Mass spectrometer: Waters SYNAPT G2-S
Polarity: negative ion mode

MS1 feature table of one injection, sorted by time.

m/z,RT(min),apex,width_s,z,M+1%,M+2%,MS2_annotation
336.866,0.76,1.5e4,12,-,-,-,
300.034,0.76,6.1e3,12,-,-,-,
352.845,0.76,4.1e3,20,-,-,-,
254.978,0.85,8.1e4,17,-,-,-,
216.907,0.85,5.3e4,17,-,-,-,
154.999,0.85,2.5e4,13,-,-,-,
175.023,0.85,1.7e4,17,-,-,-,
124.006,0.85,1.1e4,17,-,-,-,
194.925,0.85,7.4e3,13,-,-,-,
218.903,0.85,4.4e3,13,-,-,-,
134.893,0.85,2.0e3,17,-,-,-,
115.002,0.85,1.9e3,13,-,-,-,
167.019,0.90,1.5e5,13,-,-,-,
173.007,0.90,4.6e4,25,-,-,-,
197.066,0.90,1.1e4,12,-,-,-,
220.973,0.90,3.1e3,20,-,-,-,
191.018,0.99,1.0e6,15,1,5,1,
111.008,0.99,4.6e5,15,1,4,1,
405.021,0.99,7.9e4,12,-,-,-,
129.018,0.99,2.9e4,24,1,5,-,
310.964,0.99,2.1e4,15,1,8,-,
332.946,0.99,9.8e3,20,1,10,-,
381.023,0.99,6.9e3,15,-,-,-,
147.029,0.99,5.9e3,15,-,-,-,
420.993,0.99,4.7e3,20,-,-,-,
430.911,0.99,3.6e3,15,-,-,-,
452.892,0.99,1.9e3,15,-,-,-,
341.893,0.99,1.8e3,15,-,-,-,
348.919,0.99,1.6e3,15,-,-,-,
128.035,1.04,2.1e4,12,-,-,-,
268.993,1.04,1.9e4,25,-,-,-,
427.002,1.04,1.6e4,12,-,-,-,
424.040,1.04,8.1e3,17,-,-,-,
442.975,1.04,4.5e3,12,-,-,-,
342.038,1.10,1.4e4,12,-,-,-,
387.011,1.10,7.1e3,20,-,-,-,
160.060,1.10,3.1e3,24,-,-,-,
110.024,1.10,2.6e3,24,-,-,-,
222.989,1.18,1.2e6,13,1,5,4,
141.018,1.18,8.3e3,25,-,-,-,
143.034,1.18,6.8e3,20,-,-,-,
115.039,1.18,2.8e3,13,-,-,-,
147.028,1.24,2.3e4,12,-,-,-,
204.979,1.24,1.6e4,12,-,-,-,
317.045,1.24,2.4e3,40,-,-,-,
192.979,1.32,1.5e5,13,-,-,-,
197.066,1.32,1.9e4,12,-,-,-,
205.033,1.32,1.4e4,13,1,9,-,
123.008,1.32,1.8e3,13,-,-,-,
188.984,1.38,1.2e4,12,-,-,-,
323.033,1.38,3.2e3,16,-,-,-,
329.044,1.38,1.7e3,25,-,-,-,
172.060,1.38,1.6e3,16,-,-,-,
188.000,1.46,4.1e4,15,1,7,-,
324.066,1.46,1.7e4,15,-,-,-,
147.065,1.46,8.9e3,15,-,-,-,
232.025,1.46,8.2e3,15,-,-,-,
161.044,1.46,5.7e3,23,-,-,-,
229.066,1.46,4.0e3,28,-,-,-,
129.054,1.46,3.5e3,16,-,-,-,
103.039,1.46,3.0e3,15,-,-,-,
182.043,1.51,6.1e4,25,-,-,-,
204.978,1.51,5.6e4,12,1,7,5,
138.055,1.51,3.3e4,12,-,-,-,
202.015,1.51,8.7e3,12,-,-,-,
108.045,1.51,3.2e3,20,-,-,-,
319.061,1.57,3.2e5,12,1,10,-,
215.101,1.57,3.6e4,17,-,-,-,
341.042,1.57,1.9e4,12,-,-,-,
163.059,1.57,1.2e4,12,-,-,-,
143.033,1.57,6.8e3,12,-,-,-,
311.033,1.57,3.8e3,20,-,-,-,
193.032,1.57,3.6e3,15,-,-,-,
377.018,1.57,2.6e3,20,-,-,-,
205.033,1.65,1.2e4,17,-,-,-,
125.023,1.65,9.0e3,20,-,-,-,
159.064,1.65,3.9e3,17,-,-,-,
383.111,1.65,2.9e3,15,-,-,-,
181.035,1.71,2.8e5,13,-,-,-,
218.994,1.71,2.3e5,12,-,-,-,
220.973,1.71,2.4e4,12,-,-,-,
283.063,1.71,1.7e4,24,-,-,-,
138.030,1.71,1.5e4,25,-,-,-,
363.074,1.71,9.3e3,20,-,-,-,
139.039,1.71,7.2e3,20,-,-,-,
129.018,1.71,4.8e3,17,-,-,-,
289.051,1.71,4.3e3,17,-,-,-,
141.018,1.71,3.2e3,17,-,-,-,
281.028,1.71,2.8e3,28,-,-,-,
203.994,1.71,2.7e3,17,-,-,-,
165.040,1.79,4.6e5,28,-,-,-,
111.044,1.79,7.0e3,28,-,-,-,
315.067,1.79,4.8e3,29,-,-,-,
361.106,1.79,4.7e3,17,-,-,-,
154.049,1.79,2.8e3,12,-,-,-,
445.087,1.79,2.6e3,25,-,-,-,
301.051,1.85,4.0e4,12,-,-,-,
227.994,1.85,3.8e4,17,1,8,-,
175.023,1.85,2.9e4,49,-,-,-,
355.082,1.85,9.7e3,20,-,-,-,
375.086,1.85,3.7e3,20,-,-,-,
431.109,1.85,3.5e3,17,-,-,-,
166.049,1.85,2.0e3,32,-,-,-,
293.028,1.85,1.9e3,20,-,-,-,
278.066,1.93,5.5e4,12,-,-,-,
357.076,1.93,2.6e4,17,-,-,-,
127.039,1.93,1.0e4,24,-,-,-,
161.044,1.93,6.2e3,29,-,-,-,
145.061,1.93,5.3e3,20,-,-,-,
345.076,1.93,3.8e3,24,-,-,-,
333.074,1.93,3.7e3,12,-,-,-,
131.034,1.93,3.6e3,29,-,-,-,
389.101,1.93,2.9e3,29,-,-,-,
393.131,1.93,2.5e3,37,-,-,-,
405.095,1.93,2.5e3,16,-,-,-,
419.147,1.93,2.2e3,53,-,-,-,
303.067,1.99,2.2e5,12,-,-,-,
246.988,1.99,1.3e5,17,-,-,-,
195.050,1.99,1.2e5,12,-,-,-,
167.033,1.99,3.3e4,17,-,-,-,
125.023,1.99,2.7e4,12,1,6,-,
113.023,1.99,2.0e4,44,-,-,-,
137.023,1.99,1.0e4,25,-,-,-,
353.081,1.99,8.5e3,16,-,-,-,
343.097,1.99,6.0e3,20,-,-,-,
246.005,1.99,5.3e3,32,-,-,-,
429.095,1.99,4.9e3,24,-,-,-,
401.100,1.99,3.8e3,24,-,-,-,
277.034,1.99,3.2e3,20,-,-,-,
148.038,1.99,2.9e3,29,-,-,-,
412.119,1.99,2.7e3,25,-,-,-,
124.015,1.99,2.6e3,29,-,-,-,
249.003,1.99,2.2e3,25,-,-,-,
291.013,1.99,2.2e3,32,-,-,-,
403.116,1.99,1.8e3,29,-,-,-,
204.979,2.05,1.3e5,12,-,-,-,
230.010,2.05,8.6e4,20,-,-,-,
150.055,2.05,6.5e4,12,-,-,-,
230.994,2.05,5.8e4,20,-,-,-,
233.009,2.05,5.4e4,16,-,-,-,
375.123,2.05,3.3e4,16,-,-,-,
151.039,2.05,3.2e4,16,-,-,-,
413.100,2.05,3.1e4,16,1,18,-,
211.059,2.05,2.5e4,16,-,-,-,
329.081,2.05,1.8e4,25,-,-,-,
267.094,2.05,1.7e4,24,-,-,-,
427.116,2.05,1.4e4,12,1,24,-,
227.101,2.05,1.1e4,20,-,-,-,
359.092,2.05,1.1e4,16,-,-,-,
341.081,2.05,1.0e4,36,-,-,-,
415.116,2.05,5.5e3,24,1,29,-,
153.054,2.05,4.4e3,20,-,-,-,
272.019,2.05,4.3e3,33,-,-,-,
443.109,2.05,3.4e3,16,-,-,-,
145.049,2.05,3.4e3,34,-,-,-,
292.082,2.05,3.3e3,29,-,-,-,
399.085,2.05,3.3e3,32,-,-,-,
187.059,2.05,3.0e3,25,-,-,-,
565.105,2.05,2.9e3,20,-,-,-,
387.085,2.05,2.8e3,32,-,-,-,
391.116,2.05,2.6e3,20,-,-,-,
387.121,2.05,2.3e3,20,-,-,-,
417.130,2.05,2.3e3,25,-,-,-,
398.102,2.05,1.8e3,42,-,-,-,
188.985,2.13,2.4e6,13,-,-,-,C6H5O5S-
109.029,2.13,3.4e5,17,-,-,-,C6H5O2-
121.029,2.13,6.3e4,20,-,-,-,
303.014,2.13,2.6e4,17,-,-,-,
543.123,2.13,2.5e4,20,1,25,-,
317.029,2.13,2.1e4,17,-,-,-,
285.141,2.13,2.0e4,29,-,-,-,
247.025,2.13,1.0e4,24,-,-,-,
305.028,2.13,9.5e3,20,-,-,-,
179.033,2.13,6.9e3,33,-,-,-,
217.015,2.13,6.6e3,17,-,-,-,
326.082,2.13,4.9e3,36,-,-,-,
162.021,2.13,3.9e3,29,-,-,-,
361.144,2.13,3.8e3,25,-,-,-,
465.094,2.13,3.7e3,29,-,-,-,
347.092,2.13,3.1e3,24,-,-,-,
157.049,2.13,2.9e3,29,-,-,-,
119.050,2.13,2.8e3,25,-,-,-,
333.023,2.13,2.7e3,29,-,-,-,
261.004,2.19,2.0e6,17,1,8,4,
273.004,2.19,3.7e5,17,-,-,-,
181.049,2.19,1.0e5,17,-,-,-,
193.049,2.19,9.9e4,17,-,-,-,
163.039,2.19,1.8e4,17,-,-,-,
134.036,2.19,1.3e4,17,-,-,-,
137.060,2.19,1.1e4,17,-,-,-,
276.999,2.19,9.3e3,13,-,-,-,
135.044,2.19,7.0e3,36,-,-,-,
133.029,2.19,6.1e3,29,-,-,-,
149.060,2.19,5.7e3,25,-,-,-,
333.113,2.19,3.8e3,17,-,-,-,
288.998,2.19,3.7e3,36,-,-,-,
209.043,2.19,2.6e3,29,-,-,-,
239.053,2.19,2.3e3,33,-,-,-,
379.153,2.19,2.0e3,49,-,-,-,
411.084,2.19,2.0e3,44,-,-,-,
